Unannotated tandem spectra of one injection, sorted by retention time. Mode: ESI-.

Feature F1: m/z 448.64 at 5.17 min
25-100%: 160.84

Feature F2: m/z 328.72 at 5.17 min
25-100%: 162.84	262.91

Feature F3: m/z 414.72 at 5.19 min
25-100%: 250.75	252.75 | 0-25%: 151.08	254.75

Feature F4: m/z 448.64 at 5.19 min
25-100%: 353.10

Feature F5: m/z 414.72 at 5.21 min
25-100%: 250.75	252.75

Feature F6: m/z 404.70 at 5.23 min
25-100%: 126.91	326.72

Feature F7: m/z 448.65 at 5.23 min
25-100%: 126.90

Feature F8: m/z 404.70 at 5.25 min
25-100%: 126.91	160.84	208.89

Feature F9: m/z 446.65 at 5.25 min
25-100%: 116.93	126.90

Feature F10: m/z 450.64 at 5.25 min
25-100%: 126.91

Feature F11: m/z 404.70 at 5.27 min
25-100%: 158.85	238.75	240.75

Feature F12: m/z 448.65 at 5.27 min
25-100%: 290.81

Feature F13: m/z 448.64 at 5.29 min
25-100%: 126.91

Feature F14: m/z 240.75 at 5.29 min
25-100%: 222.07

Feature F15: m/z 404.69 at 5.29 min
25-100%: 160.84	238.76

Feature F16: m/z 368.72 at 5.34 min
25-100%: 126.90

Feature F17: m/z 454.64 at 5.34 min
25-100%: 126.91

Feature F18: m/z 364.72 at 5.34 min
25-100%: 126.91	222.91

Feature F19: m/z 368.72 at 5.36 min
25-100%: 126.91

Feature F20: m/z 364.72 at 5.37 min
25-100%: 126.91

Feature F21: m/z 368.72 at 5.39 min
25-100%: 126.91

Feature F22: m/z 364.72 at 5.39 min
25-100%: 126.90

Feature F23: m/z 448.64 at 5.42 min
25-100%: 126.90	286.80	366.72	368.72	446.65	448.64 | 0-25%: 223.79	288.79	288.81	289.81	290.81

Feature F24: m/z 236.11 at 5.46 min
25-100%: 177.09

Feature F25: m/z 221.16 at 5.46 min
25-100%: 220.15	221.16

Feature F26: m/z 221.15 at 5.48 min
25-100%: 220.15	221.15	221.16

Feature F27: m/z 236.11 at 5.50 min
25-100%: 192.12

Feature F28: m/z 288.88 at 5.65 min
25-100%: 126.90	182.92

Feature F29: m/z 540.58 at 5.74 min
25-100%: 126.90

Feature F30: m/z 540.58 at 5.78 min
25-100%: 126.90

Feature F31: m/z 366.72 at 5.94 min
25-100%: 126.90

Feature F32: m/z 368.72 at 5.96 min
25-100%: 251.13

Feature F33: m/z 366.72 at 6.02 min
25-100%: 126.91

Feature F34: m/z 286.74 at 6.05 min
25-100%: 126.90	188.94

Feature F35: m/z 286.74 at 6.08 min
25-100%: 188.94	204.91	239.08	242.95

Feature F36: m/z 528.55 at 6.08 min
25-100%: 126.91	286.80	322.77	366.72	368.72	528.55 | 0-25%: 206.89	226.62	228.91	252.75	284.80	286.74	288.79	320.78	368.76	370.72

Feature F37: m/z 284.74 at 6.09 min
25-100%: 126.91

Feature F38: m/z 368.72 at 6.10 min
25-100%: 209.16

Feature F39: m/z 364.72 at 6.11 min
25-100%: 126.91

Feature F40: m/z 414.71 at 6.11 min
25-100%: 126.91

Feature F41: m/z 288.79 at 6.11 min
25-100%: 188.94	206.95

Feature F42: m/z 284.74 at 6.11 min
25-100%: 204.97

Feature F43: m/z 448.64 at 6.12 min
25-100%: 126.91

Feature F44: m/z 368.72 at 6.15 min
25-100%: 126.90	209.15	342.84

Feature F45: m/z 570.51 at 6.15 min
25-100%: 126.91	284.74	284.80	286.74	286.79	328.75	330.74	364.72	366.72	410.67	412.67 | 0-25%: 206.89	412.71	414.66	414.70	445.64	570.51	570.55

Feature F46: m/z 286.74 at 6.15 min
25-100%: 126.90	262.90

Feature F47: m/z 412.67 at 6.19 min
25-100%: 126.91

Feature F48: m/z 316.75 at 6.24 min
25-100%: 126.91	195.09

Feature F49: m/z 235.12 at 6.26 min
25-100%: 177.09	235.12

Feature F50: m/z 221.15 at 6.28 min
25-100%: 221.15

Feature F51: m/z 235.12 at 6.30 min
25-100%: 177.09	235.12

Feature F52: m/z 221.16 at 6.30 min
25-100%: 138.91	221.16

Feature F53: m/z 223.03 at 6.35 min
25-100%: 223.03	223.05

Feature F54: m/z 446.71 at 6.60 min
25-100%: 126.90

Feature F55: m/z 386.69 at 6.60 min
25-100%: 236.08

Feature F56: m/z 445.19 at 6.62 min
25-100%: 126.91	138.94	277.19	406.20

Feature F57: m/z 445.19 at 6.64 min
25-100%: 126.91

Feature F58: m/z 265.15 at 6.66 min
25-100%: 156.94	265.15

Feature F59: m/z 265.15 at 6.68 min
25-100%: 265.15 | 0-25%: 108.57

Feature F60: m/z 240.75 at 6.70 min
25-100%: 222.86	240.75

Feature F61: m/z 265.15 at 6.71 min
25-100%: 126.90	265.14	265.15	265.16

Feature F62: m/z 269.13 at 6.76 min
25-100%: 126.91	269.13	269.21

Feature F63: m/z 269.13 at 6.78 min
25-100%: 269.13	269.21 | 0-25%: 204.91	223.21

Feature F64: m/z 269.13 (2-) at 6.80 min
25-100%: 269.13	269.21 | 0-25%: 223.21	270.64	271.14	345.20	441.31	442.30	443.32

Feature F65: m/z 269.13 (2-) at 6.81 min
25-100%: 269.13 | 0-25%: 111.96	223.21	269.21	271.13	441.30

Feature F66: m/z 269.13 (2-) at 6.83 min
25-100%: 269.13	269.21	441.30 | 0-25%: 206.95	245.22	270.63	270.65	271.14	434.82	442.31	443.32

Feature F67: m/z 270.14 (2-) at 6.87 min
25-100%: 270.14 | 0-25%: 188.94	219.07	441.30	443.32	444.32	444.33	446.31

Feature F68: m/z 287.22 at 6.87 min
25-100%: 183.17	211.21	212.21	223.21	241.22	287.21	287.23

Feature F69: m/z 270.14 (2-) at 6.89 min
25-100%: 270.14 | 0-25%: 188.94	206.95	440.01	441.31	443.32	444.32

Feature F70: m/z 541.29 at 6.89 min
25-100%: 126.90	461.33 | 0-25%: 183.00	270.14	462.33	463.35

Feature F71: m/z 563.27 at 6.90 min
25-100%: 126.91	563.27

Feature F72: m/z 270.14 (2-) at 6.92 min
25-100%: 270.14 | 0-25%: 188.94	206.95	225.22	228.93	272.14	441.31	443.32	443.90	444.32

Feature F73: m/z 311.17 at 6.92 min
25-100%: 311.17 | 0-25%: 183.01

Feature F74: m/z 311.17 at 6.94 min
25-100%: 311.17 | 0-25%: 126.90	188.94

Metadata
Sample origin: Asparagopsis taxiformis
Instrument: Bruker timsTOF
Sample: material: gametophyte thalli; time: Winter; sampling year: 2023; extract: crude extract; site: Shikmona; month: 2
Study: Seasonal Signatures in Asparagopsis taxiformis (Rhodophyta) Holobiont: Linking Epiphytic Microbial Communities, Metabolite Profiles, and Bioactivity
